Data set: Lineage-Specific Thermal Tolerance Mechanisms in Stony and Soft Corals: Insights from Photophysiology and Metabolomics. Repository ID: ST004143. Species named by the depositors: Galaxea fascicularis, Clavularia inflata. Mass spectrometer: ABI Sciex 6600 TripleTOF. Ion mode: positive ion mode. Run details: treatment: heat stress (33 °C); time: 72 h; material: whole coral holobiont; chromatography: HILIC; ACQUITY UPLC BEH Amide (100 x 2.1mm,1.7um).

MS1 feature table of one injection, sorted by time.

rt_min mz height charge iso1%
6.60 269.106 2.4e6 - -
6.61 268.139 2.4e6 - -
6.62 218.139 1.7e6 - -
6.62 250.128 1.4e6 - -
6.63 204.123 6.5e6 - -
6.63 247.129 1.5e6 - -
6.64 158.093 3.3e6 - -
6.67 112.062 5.4e6 - -
6.67 201.123 1.7e6 - -
6.67 115.087 1.7e6 - -
6.67 154.061 8.2e5 - -
6.68 132.113 1.5e6 - -
6.68 160.090 8.9e5 - -
6.69 404.993 1.1e6 - -
6.69 483.061 9.7e5 - -
6.70 126.078 1.0e7 - -
6.70 192.135 1.9e6 - -
6.70 91.050 1.8e6 - -
6.70 486.996 8.0e5 - -
6.71 72.081 1.4e6 - -
6.71 123.055 1.3e6 - -
6.72 260.172 8.0e5 - -
6.74 388.935 8.1e5 - -
6.75 306.932 1.3e6 - -
6.76 164.921 2.7e6 - -
6.78 236.113 5.0e6 1 10
6.78 347.145 1.1e6 - -
6.78 510.239 8.7e5 2 71
6.78 205.082 8.6e5 - -
6.78 339.111 7.9e5 - -
6.79 142.939 3.9e6 - -
6.79 147.085 2.8e6 - -
6.79 382.837 2.2e6 - -
6.79 502.772 1.8e6 - -
6.79 480.793 1.8e6 - -
6.79 404.820 1.8e6 - -
6.79 401.869 1.7e6 - -
6.79 376.820 1.6e6 - -
6.79 281.920 1.6e6 - -
6.79 297.898 1.3e6 - -
6.79 475.837 1.3e6 - -
6.79 132.066 1.1e6 - -
6.79 378.853 1.1e6 - -
6.79 360.843 9.0e5 - -
6.79 644.706 8.2e5 - -
6.80 202.997 3.5e6 1 10
6.80 218.975 1.6e6 - -
6.80 426.802 1.4e6 - -
6.80 524.757 1.4e6 - -
6.80 276.964 9.3e5 - -
6.80 221.008 8.9e5 - -
6.80 398.801 8.8e5 - -
6.80 518.752 8.6e5 - -
6.81 445.833 1.0e6 - -
6.81 688.672 9.2e5 - -
6.81 423.852 9.0e5 - -
6.82 284.870 9.5e6 - -
6.82 546.753 3.1e6 - -
6.82 808.625 1.4e6 - -
6.82 540.734 1.1e6 - -
6.83 126.078 9.5e6 - -
6.83 297.185 5.4e6 1 18
6.83 303.902 4.9e6 1 15
6.83 213.123 4.8e6 1 10
6.83 524.772 2.9e6 - -
6.83 299.201 2.4e6 - -
6.83 502.788 2.3e6 - -
6.83 128.071 2.3e6 - -
6.83 764.661 2.1e6 - -
6.83 315.195 1.9e6 - -
6.83 786.646 1.7e6 - -
6.83 497.832 1.3e6 - -
6.83 321.913 1.2e6 - -
6.83 259.937 1.1e6 - -
6.83 565.783 1.1e6 - -
6.83 187.072 1.0e6 - -
6.83 759.709 9.7e5 - -
6.83 802.614 9.4e5 - -
6.83 543.802 8.9e5 - -
6.83 780.631 8.6e5 - -
6.83 1026.542 8.4e5 - -
6.83 701.113 8.3e5 - -
6.84 209.048 1.1e7 - -
6.84 162.076 8.3e6 - -
6.84 82.065 2.7e6 - -
6.84 319.880 1.7e6 - -
6.84 344.929 1.5e6 - -
6.84 262.075 7.9e5 - -
6.85 389.203 1.4e6 - -
6.85 562.717 9.7e5 - -
6.86 325.884 2.4e6 1 15
6.86 204.087 1.0e6 - -
6.86 568.732 8.4e5 - -
6.88 83.061 8.1e6 - -
6.88 306.852 2.7e6 - -
6.88 151.035 1.7e6 - -
6.88 388.843 1.1e6 - -
6.88 341.862 8.5e5 - -
6.89 347.866 9.9e5 - -
6.90 491.224 1.3e6 - -
6.90 328.834 8.1e5 - -
6.91 295.129 6.2e6 1 12
6.93 264.090 2.3e6 - -
6.96 126.078 1.0e7 - -
6.96 112.062 5.1e6 - -
6.96 165.058 1.8e6 - -
6.96 128.954 1.6e6 - -
7.02 452.233 1.5e6 2 56
7.03 455.117 1.6e6 - -
7.03 114.103 1.0e6 - -
7.06 126.078 9.7e6 - -
7.09 182.079 4.4e6 1 7
7.09 329.007 2.0e6 - -
7.11 262.982 1.5e6 - -
7.11 344.984 1.0e6 - -
7.14 611.168 8.0e5 - -
7.16 112.062 5.1e6 - -
7.16 192.135 1.1e6 - -
7.18 131.129 4.5e6 1 6
7.19 160.106 1.2e6 - -
7.21 126.078 1.0e7 - -
7.21 112.062 5.2e6 1 5
7.21 247.004 2.6e6 1 20
7.21 568.313 9.1e5 2 56
7.29 414.197 1.3e6 - -
7.30 112.062 5.0e6 - -
7.30 313.132 1.2e6 - -
7.34 126.078 9.9e6 - -
7.34 112.062 5.2e6 1 5
7.34 404.993 1.3e6 - -
7.36 611.168 1.0e6 - -
7.41 126.078 9.7e6 - -
7.44 297.185 1.7e6 - -
7.52 112.062 5.4e6 - -
7.52 180.979 9.2e5 - -
7.54 247.096 9.3e5 - -
7.62 112.062 5.2e6 - -
7.64 126.078 1.0e7 - -
7.84 126.078 9.8e6 - -
7.91 126.078 9.0e6 - -
8.03 126.078 9.3e6 - -
8.03 112.062 4.9e6 - -
8.09 322.990 1.6e6 - -
8.10 473.169 1.4e6 1 28
8.11 166.051 1.6e6 - -
8.12 181.028 3.4e6 1 12
8.12 167.049 2.2e6 - -
8.12 332.608 8.0e5 - -
8.14 140.002 8.2e6 - -
8.15 124.025 6.4e6 - -
8.15 98.975 1.9e6 - -
8.17 389.016 9.7e5 - -
8.21 126.078 9.8e6 - -
8.23 146.081 1.2e7 - -
8.23 125.025 9.1e5 - -
8.24 277.092 1.3e6 2 34
8.26 194.118 1.2e6 - -
8.27 112.062 4.6e6 - -
8.34 442.748 1.4e6 2 45
8.47 203.150 2.7e6 - -
8.52 126.078 8.7e6 - -
8.52 112.062 4.3e6 - -
8.58 170.092 1.7e6 - -
8.58 205.155 9.8e5 - -
8.65 371.265 4.3e6 1 22
8.67 112.062 4.4e6 - -
8.67 221.655 3.2e6 2 20
8.68 126.078 8.7e6 - -
8.71 140.002 7.9e6 - -
8.72 126.022 1.0e6 - -
8.73 112.062 4.3e6 - -
8.79 142.035 7.4e6 1 13
8.83 144.033 1.3e6 - -
8.86 297.185 2.2e6 1 21
8.87 101.035 1.6e6 - -
8.88 112.062 4.3e6 1 4
8.99 126.078 9.0e6 - -
9.05 158.012 1.6e6 - -
9.17 144.982 1.8e6 - -
9.25 142.035 7.6e6 - -
9.26 126.077 8.9e6 - -
9.27 321.913 2.5e6 - -
9.34 277.110 1.1e7 1 14
9.34 99.044 7.2e6 1 5
9.34 171.066 4.2e6 2 15
9.34 117.055 3.9e6 1 6
9.35 179.074 1.0e7 1 11
9.35 122.081 9.1e5 - -
9.36 139.059 1.5e6 - -
9.39 160.046 1.2e6 - -
9.43 100.112 4.0e6 1 8
9.44 189.160 9.4e6 1 9
9.44 112.062 4.4e6 - -
9.44 144.102 3.6e6 1 10
9.54 126.078 9.5e6 - -
9.56 146.118 1.2e6 - -
9.56 174.124 1.0e6 - -
9.56 132.102 9.4e5 - -
9.58 183.062 1.9e6 - -
9.60 142.035 7.6e6 - -
